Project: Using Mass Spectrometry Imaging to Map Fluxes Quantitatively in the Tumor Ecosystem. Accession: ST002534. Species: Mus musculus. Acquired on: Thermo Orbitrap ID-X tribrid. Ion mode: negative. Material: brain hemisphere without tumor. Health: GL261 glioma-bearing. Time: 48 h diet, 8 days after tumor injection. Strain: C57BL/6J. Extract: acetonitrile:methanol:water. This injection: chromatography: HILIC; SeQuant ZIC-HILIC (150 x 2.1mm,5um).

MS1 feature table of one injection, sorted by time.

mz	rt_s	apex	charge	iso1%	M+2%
100.934	95	1.0e4	-	-	-
848.606	95	6.4e3	-	-	-
92.022	95	6.0e3	-	-	-
722.516	95	3.0e3	-	-	-
93.000	95	3.0e3	-	-	-
867.550	95	2.6e3	-	-	-
142.015	95	2.0e3	-	-	-
124.040	95	1.6e3	-	-	-
728.561	95	1.6e3	-	-	-
93.001	97	2.5e4	1	4	-
790.543	97	1.5e4	1	52	35
151.040	97	1.1e4	-	-	-
556.325	97	9.9e3	-	-	-
101.024	97	6.4e3	-	-	-
134.047	97	5.9e3	-	-	-
791.594	97	5.8e3	1	43	19
750.547	97	4.4e3	-	-	-
93.019	97	4.4e3	-	-	-
276.932	97	4.0e3	-	-	-
118.927	97	3.8e3	-	-	-
96.985	97	3.2e3	-	-	-
788.548	97	3.0e3	1	55	-
127.004	97	2.9e3	-	-	-
148.040	97	2.3e3	-	-	-
126.953	97	2.0e3	-	-	-
132.970	97	1.9e3	-	-	-
90.010	97	1.8e3	-	-	-
742.539	97	1.6e3	1	74	-
141.007	97	1.5e3	-	-	-
794.558	99	1.7e4	1	50	15
114.934	99	8.1e3	-	-	-
133.992	99	5.3e3	-	-	-
767.545	99	4.5e3	1	33	-
746.516	100	8.5e3	-	-	-
774.547	100	7.4e3	1	50	-
311.169	100	5.1e3	-	-	-
166.052	100	4.8e3	-	-	-
112.050	100	4.1e3	-	-	-
772.533	100	4.0e3	-	-	-
96.970	100	2.1e3	-	-	-
726.547	100	1.9e3	-	-	-
886.545	100	1.7e3	-	-	-
810.533	100	1.5e3	-	-	-
819.564	100	1.4e3	-	-	-
821.567	102	1.1e4	-	-	-
794.548	102	7.7e3	-	-	-
145.014	102	7.5e3	-	-	-
582.338	102	7.2e3	-	-	-
599.320	102	5.7e3	1	31	-
171.066	102	3.8e3	-	-	-
116.934	102	2.8e3	-	-	-
748.531	102	2.8e3	-	-	-
137.024	102	2.6e3	-	-	-
604.326	102	2.2e3	-	-	-
571.289	102	2.0e3	-	-	-
663.571	102	2.0e3	1	53	-
88.004	102	1.6e3	-	-	-
105.936	102	1.5e3	-	-	-
265.148	102	1.5e3	-	-	-
116.927	104	2.8e4	1	10	7
524.279	104	1.2e4	1	35	-
584.359	104	7.3e3	-	-	-
134.047	104	7.2e3	-	-	-
198.954	104	6.2e3	-	-	-
154.947	104	6.2e3	-	-	-
500.281	104	6.0e3	1	40	-
790.531	104	6.0e3	-	-	-
599.323	104	5.7e3	-	-	-
93.019	104	3.5e3	-	-	-
436.285	104	2.9e3	-	-	-
464.315	104	2.7e3	1	30	-
239.140	104	2.6e3	-	-	-
540.333	104	1.9e3	-	-	-
789.581	104	1.6e3	-	-	-
210.008	104	1.5e3	-	-	-
80.917	104	1.5e3	-	-	-
435.252	104	1.5e3	-	-	-
117.929	106	2.9e4	1	7	-
480.310	106	1.9e4	1	23	-
151.040	106	1.7e4	1	8	-
121.029	106	1.5e4	-	-	-
114.934	106	1.2e4	-	-	-
478.295	106	1.1e4	1	19	-
582.343	106	1.0e4	-	-	-
500.278	106	9.6e3	1	25	-
99.925	106	7.5e3	-	-	-
584.354	106	6.9e3	-	-	-
114.936	106	6.8e3	-	-	-
190.054	106	5.3e3	-	-	-
288.779	106	4.8e3	-	-	-
325.185	106	4.7e3	1	28	-
159.066	106	4.6e3	-	-	-
100.926	106	3.9e3	-	-	-
848.594	106	3.8e3	-	-	-
436.283	106	3.8e3	-	-	-
462.300	106	3.6e3	-	-	-
409.236	106	3.0e3	-	-	-
619.291	106	3.0e3	-	-	-
92.025	106	2.6e3	-	-	-
97.931	106	2.2e3	-	-	-
